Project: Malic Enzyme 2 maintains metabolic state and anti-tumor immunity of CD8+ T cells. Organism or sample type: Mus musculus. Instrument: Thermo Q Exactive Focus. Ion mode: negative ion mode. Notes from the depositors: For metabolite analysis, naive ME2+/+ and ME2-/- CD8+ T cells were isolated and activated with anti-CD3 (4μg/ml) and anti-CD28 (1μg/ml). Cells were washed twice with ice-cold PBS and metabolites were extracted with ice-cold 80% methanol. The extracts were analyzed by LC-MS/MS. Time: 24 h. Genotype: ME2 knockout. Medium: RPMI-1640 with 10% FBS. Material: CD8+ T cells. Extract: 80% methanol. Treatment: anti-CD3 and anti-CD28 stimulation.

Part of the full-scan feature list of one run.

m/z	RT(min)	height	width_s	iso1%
226.997	8.46	3.6e5	15	-
226.000	8.46	2.4e5	5	-
126.905	8.46	2.3e5	6	-
112.052	8.46	2.2e5	10	-
167.837	8.46	1.6e5	6	-
136.933	8.46	1.3e5	16	-
119.947	8.48	1.7e6	25	-
121.944	8.48	5.5e5	15	-
171.103	8.48	4.2e5	53	-
103.040	8.48	3.6e5	20	-
146.961	8.52	5.2e5	6	-
157.037	8.54	8.7e5	8	6
164.072	8.54	1.9e5	9	-
170.834	8.54	1.5e5	13	-
146.966	8.56	1.7e6	6	-
172.995	8.57	7.4e5	10	-
119.017	8.57	4.6e5	12	-
130.088	8.57	3.7e5	11	-
73.030	8.59	3.8e5	14	-
137.025	8.60	1.3e5	77	-
146.966	8.62	1.9e6	7	-
127.002	8.62	1.7e6	16	-
76.970	8.62	1.4e5	42	-
106.041	8.63	2.0e6	5	-
83.025	8.63	7.3e5	20	-
130.088	8.63	4.7e5	4	-
129.056	8.63	3.5e5	42	-
109.041	8.63	2.4e5	6	-
145.052	8.63	1.3e5	4	-
115.040	8.65	5.7e5	12	-
98.025	8.65	5.0e5	28	-
146.983	8.65	2.9e5	12	-
187.010	8.66	1.1e6	44	-
104.954	8.66	1.8e5	43	-
102.957	8.71	4.2e5	21	-
172.958	8.71	2.5e5	42	-
196.995	8.71	1.6e5	36	-
130.088	8.73	5.4e5	9	-
172.995	8.74	1.0e6	11	-
121.030	8.74	7.8e5	23	-
82.954	8.74	1.3e5	22	-
114.937	8.76	1.3e6	5	-
157.012	8.76	2.1e5	12	-
146.966	8.79	1.9e6	9	-
146.961	8.79	7.8e5	6	4
102.957	8.79	4.7e5	16	-
129.976	8.79	2.7e5	16	-
126.905	8.79	2.5e5	3	-
222.977	8.79	1.4e5	44	-
106.041	8.82	1.7e5	6	-
115.040	8.86	5.9e5	6	-
192.965	8.86	1.7e5	27	-
218.950	8.86	1.3e5	33	-
146.966	8.88	1.8e6	6	-
100.905	8.91	3.7e5	65	-
476.094	8.91	1.4e5	13	-
146.961	8.93	9.6e5	8	-
119.947	8.94	1.0e6	11	-
106.041	8.94	8.5e5	6	-
94.925	8.94	5.3e5	12	-
454.112	8.96	1.7e6	12	20
151.026	8.96	4.0e5	6	-
129.056	8.96	3.6e5	21	-
376.135	8.96	1.4e5	13	-
129.976	8.97	3.0e5	16	-
133.051	8.97	1.4e5	28	-
172.995	8.99	1.2e6	4	-
552.093	8.99	2.6e5	14	22
114.937	9.00	1.2e6	10	-
130.088	9.00	7.0e5	13	-
115.040	9.00	5.9e5	9	-
208.961	9.00	1.3e5	22	-
146.962	9.02	1.0e6	6	-
256.960	9.02	2.5e5	52	-
118.966	9.02	1.3e5	45	-
172.995	9.05	1.3e6	4	16
114.936	9.05	1.3e6	5	-
127.001	9.06	1.3e6	17	5
146.961	9.06	1.1e6	10	-
160.977	9.06	8.6e5	64	4
192.965	9.06	2.1e5	25	-
332.946	9.06	1.3e5	17	-
187.042	9.09	1.1e6	4	-
130.088	9.09	7.8e5	20	-
146.983	9.14	7.3e5	6	-
242.944	9.14	1.4e5	48	-
89.013	9.17	2.4e5	4	-
106.041	9.19	5.2e5	6	-
146.961	9.20	1.2e6	7	-
186.046	9.22	1.6e6	5	11
172.995	9.22	1.4e6	12	-
126.905	9.22	3.0e5	6	-
148.980	9.22	2.8e5	23	-
171.015	9.22	1.5e5	21	-
308.200	9.22	1.5e5	10	-
98.907	9.23	8.3e5	65	-
130.984	9.23	2.2e5	33	-
279.922	9.23	2.1e5	14	-
197.005	9.23	1.8e5	20	-
114.936	9.25	1.8e6	16	4
146.961	9.25	1.3e6	11	-
121.030	9.25	7.8e5	11	-
146.983	9.25	7.6e5	9	-
289.102	9.25	3.7e5	13	-
115.021	9.25	2.7e5	14	-
125.901	9.25	2.1e5	31	-
217.021	9.25	1.6e5	17	-
99.926	9.25	1.5e5	121	-
419.017	9.25	1.3e5	9	-
218.983	9.26	1.2e6	15	6
221.013	9.26	1.1e6	11	14
91.004	9.26	3.3e5	32	-
419.050	9.26	1.5e5	9	-
187.045	9.26	1.3e5	7	-
123.902	9.28	3.4e5	62	-
241.031	9.28	3.4e5	12	-
190.988	9.28	2.1e5	16	-
300.986	9.28	2.0e5	18	-
375.023	9.28	1.6e5	8	-
102.902	9.28	1.5e5	63	-
441.031	9.28	1.4e5	10	-
252.980	9.28	1.3e5	12	-
87.009	9.29	6.8e5	28	-
158.979	9.29	6.6e5	42	-
83.025	9.29	6.2e5	35	-
263.009	9.29	4.1e5	11	-
71.014	9.29	3.2e5	14	-
100.904	9.29	2.8e5	65	-
128.960	9.29	1.3e5	57	-
117.056	9.29	1.3e5	80	-
425.066	9.29	1.3e5	9	-
157.012	9.31	1.3e6	19	6
232.998	9.31	1.1e6	17	8
146.983	9.31	8.9e5	4	6
145.000	9.31	4.2e5	54	14
189.975	9.31	3.9e5	46	-
277.025	9.31	3.3e5	13	-
353.045	9.31	2.6e5	10	-
217.012	9.31	2.6e5	13	-
313.052	9.31	2.2e5	8	-
203.005	9.31	1.9e5	12	-
235.014	9.31	1.5e5	10	-
345.012	9.31	1.4e5	10	-
307.003	9.31	1.3e5	16	-
330.997	9.31	1.3e5	11	-
389.039	9.32	1.5e5	11	-
351.103	9.32	1.3e5	7	-
229.135	9.34	8.1e5	10	15
89.013	9.34	3.3e5	5	-
157.000	9.34	2.5e5	14	-
373.085	9.34	2.0e5	13	-
273.125	9.34	1.7e5	10	-
129.017	9.34	1.5e5	21	-
115.040	9.35	8.1e5	20	-
126.905	9.35	3.4e5	4	-
330.118	9.35	2.0e5	6	-
329.095	9.35	1.4e5	7	-
146.983	9.37	7.2e5	6	-
83.025	9.37	7.0e5	10	-
88.041	9.37	5.0e5	17	-
205.003	9.37	1.8e5	17	-
130.051	9.37	1.7e5	18	-
201.026	9.38	1.7e6	5	-
247.014	9.38	4.4e5	16	-
101.025	9.38	3.7e5	64	-
171.028	9.38	3.4e5	26	-
189.041	9.38	2.1e5	10	-
309.109	9.38	1.5e5	11	-
530.111	9.40	2.8e5	10	27
206.981	9.40	2.4e5	16	-
187.010	9.41	2.0e6	17	6
114.936	9.41	1.6e6	6	-
146.966	9.41	1.3e6	15	-
270.975	9.41	2.5e5	16	-
188.011	9.41	2.5e5	15	-
102.957	9.41	2.0e5	10	-
286.091	9.41	1.5e5	13	-
240.049	9.43	4.2e5	6	-
284.991	9.45	3.6e5	13	15
346.962	9.45	1.6e5	11	-
146.966	9.46	1.1e6	5	-
360.977	9.46	1.7e5	11	-
183.016	9.46	1.6e5	12	-
300.107	9.46	1.3e5	9	-
164.072	9.48	7.8e5	8	-
281.100	9.48	1.9e5	9	-
269.013	9.48	1.4e5	16	-
116.935	9.49	8.6e5	29	-
171.103	9.49	5.5e5	66	-
129.056	9.49	4.6e5	54	-
220.996	9.49	3.5e5	17	-
92.928	9.49	2.8e5	21	-
159.015	9.49	2.4e5	23	-
192.959	9.49	1.9e5	18	-
264.947	9.49	1.8e5	17	-
283.029	9.49	1.3e5	16	-
124.008	9.51	4.2e5	3	-
299.007	9.51	3.8e5	17	-
272.009	9.51	1.9e5	12	-
374.993	9.51	1.9e5	10	32
213.013	9.52	1.1e6	18	8
196.023	9.52	5.5e5	15	8
286.025	9.52	3.2e5	8	-
226.004	9.52	2.2e5	14	-
212.024	9.52	1.9e5	13	-
279.060	9.54	8.2e5	9	10
210.039	9.54	6.4e5	18	-
185.994	9.54	5.7e5	15	14
146.046	9.54	3.4e5	18	-
301.042	9.54	1.7e5	9	21
323.024	9.54	1.4e5	9	-
75.009	9.55	6.3e5	6	-
111.020	9.55	4.0e5	8	-
116.035	9.55	1.4e5	17	-
137.036	9.55	1.4e5	32	-
190.010	9.55	1.4e5	18	-
144.067	9.55	1.3e5	38	-
167.021	9.57	8.9e5	6	-
232.021	9.57	2.6e5	17	-
227.961	9.57	2.2e5	15	-
183.993	9.57	1.4e5	9	-
146.966	9.58	8.8e5	6	-
134.895	9.58	6.0e5	6	-
116.929	9.58	5.8e5	7	-
150.017	9.58	3.9e5	19	-
84.991	9.58	1.4e5	45	-
76.970	9.60	3.0e5	10	-
121.030	9.61	1.1e6	5	-
74.025	9.63	2.0e5	24	-
255.982	9.63	1.6e5	16	-
132.982	9.63	1.6e5	22	-
256.996	9.63	1.4e5	17	-
112.923	9.64	3.2e5	213	-
121.030	9.66	1.1e6	9	-
165.020	9.66	4.4e5	16	-
187.098	9.67	2.4e5	18	-
75.009	9.69	5.3e5	16	-
102.020	9.69	4.5e5	15	-
207.976	9.69	1.7e5	17	-
203.083	9.71	1.6e6	16	14
287.053	9.71	8.0e5	17	-
111.020	9.71	4.8e5	10	-
106.041	9.72	2.3e6	4	5
199.171	9.72	1.2e6	103	-
167.021	9.72	1.0e6	14	-
171.139	9.72	9.1e5	16	-
275.032	9.72	5.3e5	11	11
135.030	9.72	4.1e5	14	-
194.906	9.72	3.6e5	16	-
136.892	9.72	3.6e5	16	-
176.984	9.72	3.2e5	11	-
236.953	9.72	2.0e5	14	-
135.895	9.72	1.7e5	11	-
145.052	9.72	1.5e5	7	-
107.037	9.72	1.5e5	8	-
179.038	9.72	1.4e5	6	-
134.895	9.74	1.2e6	12	-
116.929	9.74	8.5e5	12	-
289.102	9.74	6.9e5	11	16
297.014	9.74	1.6e5	11	-
355.074	9.74	1.3e5	10	32
119.017	9.75	1.3e6	17	7
157.124	9.75	5.0e5	29	-
229.135	9.77	1.0e6	10	17
271.004	9.77	8.1e5	16	-
73.030	9.77	5.3e5	20	-
211.002	9.77	3.3e5	10	-
79.957	9.77	2.8e5	25	-
236.079	9.77	2.6e5	13	-
109.041	9.77	2.5e5	6	-
139.026	9.77	1.9e5	12	-
269.965	9.77	1.8e5	15	-
232.060	9.77	1.6e5	10	-
333.092	9.77	1.5e5	10	-
82.030	9.77	1.4e5	8	-
87.045	9.77	1.3e5	37	-
94.981	9.78	2.2e6	18	-
147.045	9.78	6.5e5	13	15
373.085	9.78	2.9e5	9	19
208.985	9.80	7.6e5	19	-
176.984	9.80	3.6e5	5	-
246.075	9.80	2.9e5	13	16
329.095	9.80	1.8e5	9	-
165.075	9.81	5.6e5	14	-
182.032	9.81	5.0e5	12	9
181.966	9.81	4.5e5	20	-
273.125	9.81	2.0e5	9	-
162.968	9.81	1.9e5	23	-
179.038	9.81	1.8e5	5	-
183.963	9.81	1.8e5	17	-
125.007	9.81	1.3e5	23	-
121.030	9.84	8.9e5	4	-
146.966	9.86	1.3e6	16	-
121.030	9.89	8.4e5	9	-
242.177	9.90	1.5e5	69	-
106.041	9.92	8.4e5	6	-
185.994	9.93	8.2e5	5	-
155.002	9.93	3.5e5	43	-
182.989	9.93	2.8e5	255	-
297.014	9.93	2.6e5	12	-
190.010	9.93	1.9e5	13	-
114.936	9.95	2.0e6	5	-
116.935	9.95	9.0e5	7	-
448.039	9.95	1.7e5	9	-
422.029	9.95	1.3e5	9	-
213.013	9.96	2.1e6	5	8
187.991	9.96	5.2e5	8	-
337.019	9.96	2.8e5	6	-
207.976	9.96	2.1e5	13	-
332.991	9.96	1.3e5	9	-
279.922	9.98	2.4e5	12	-
488.044	9.98	1.7e5	5	-
275.032	9.99	1.7e6	9	8
301.042	9.99	4.8e5	8	17
430.085	9.99	3.6e5	6	-
426.057	9.99	3.3e5	7	-
227.961	9.99	2.2e5	7	-
179.038	9.99	2.2e5	16	-
452.067	9.99	2.0e5	7	-
295.034	9.99	1.9e5	6	-
257.078	9.99	1.7e5	6	-
210.039	10.01	1.8e6	10	8
150.017	10.01	7.1e5	11	-
196.023	10.01	6.4e5	10	9
308.099	10.01	3.9e5	9	-
232.021	10.01	3.6e5	13	12
286.025	10.01	3.4e5	9	-
323.024	10.01	3.0e5	10	16
226.004	10.01	2.2e5	10	-
581.110	10.01	1.6e5	6	-
359.001	10.01	1.5e5	7	-
577.082	10.01	1.4e5	8	-
297.071	10.01	1.3e5	6	-
146.046	10.03	7.7e5	8	6
114.936	10.04	1.9e6	20	-
127.001	10.04	1.8e6	9	-
164.072	10.04	1.4e6	6	-
121.030	10.04	8.7e5	16	-
236.079	10.04	4.2e5	9	-
281.112	10.04	3.1e5	10	-
141.924	10.04	3.0e5	252	-
202.027	10.04	2.7e5	12	-
255.982	10.04	2.0e5	8	-
130.084	10.06	1.5e5	7	-
243.063	10.09	3.1e5	20	-
111.020	10.10	9.6e5	4	-
171.139	10.10	8.3e5	16	-
170.080	10.10	2.0e5	12	-
204.971	10.12	1.8e5	22	-
187.073	10.12	1.7e5	6	-
283.164	10.12	1.4e5	11	-
287.053	10.13	2.1e6	6	12
119.017	10.15	1.7e6	22	-
187.098	10.15	2.3e5	6	-
229.135	10.15	1.4e5	14	-
134.973	10.15	1.4e5	9	-
101.061	10.15	1.3e5	49	-
76.970	10.16	6.6e5	56	-
176.984	10.16	4.6e5	7	-
95.980	10.16	1.6e5	31	-
228.932	10.16	1.6e5	19	-
162.960	10.16	1.3e5	8	-
106.041	10.18	4.7e5	5	-
311.169	10.18	1.4e5	70	-
172.958	10.19	6.3e5	19	-
269.965	10.19	1.6e5	23	-
96.978	10.19	1.5e5	21	-
119.017	10.21	1.6e6	4	-
176.984	10.21	4.3e5	28	-
116.072	10.22	3.1e5	41	-
201.021	10.22	2.2e5	31	-
157.124	10.24	5.6e5	16	-
151.061	10.24	3.3e5	25	-
179.038	10.24	1.6e5	6	-
146.966	10.25	1.5e6	14	-
116.935	10.25	7.7e5	5	-
73.030	10.25	6.7e5	43	-
325.185	10.25	1.7e5	76	-
106.041	10.27	1.5e6	5	-
205.160	10.27	3.9e5	70	-
124.006	10.27	2.6e5	5	-
109.041	10.27	1.9e5	9	-
132.057	10.27	1.6e5	5	-
115.077	10.30	1.7e5	258	-
157.124	10.33	5.5e5	5	-
196.995	10.33	3.6e5	40	-
181.072	10.35	2.1e5	7	-
179.038	10.36	1.8e5	38	-
172.143	10.36	1.3e5	73	-
114.936	10.38	2.0e6	14	-
116.935	10.38	9.0e5	11	-
121.030	10.39	8.5e5	5	-
172.958	10.39	6.6e5	14	-
154.948	10.41	2.5e5	46	-
109.041	10.41	1.6e5	5	-
127.001	10.44	2.0e6	14	-
181.072	10.47	2.8e5	7	-
106.041	10.50	1.6e6	4	-
109.041	10.50	2.3e5	5	-
119.017	10.53	1.4e6	11	-
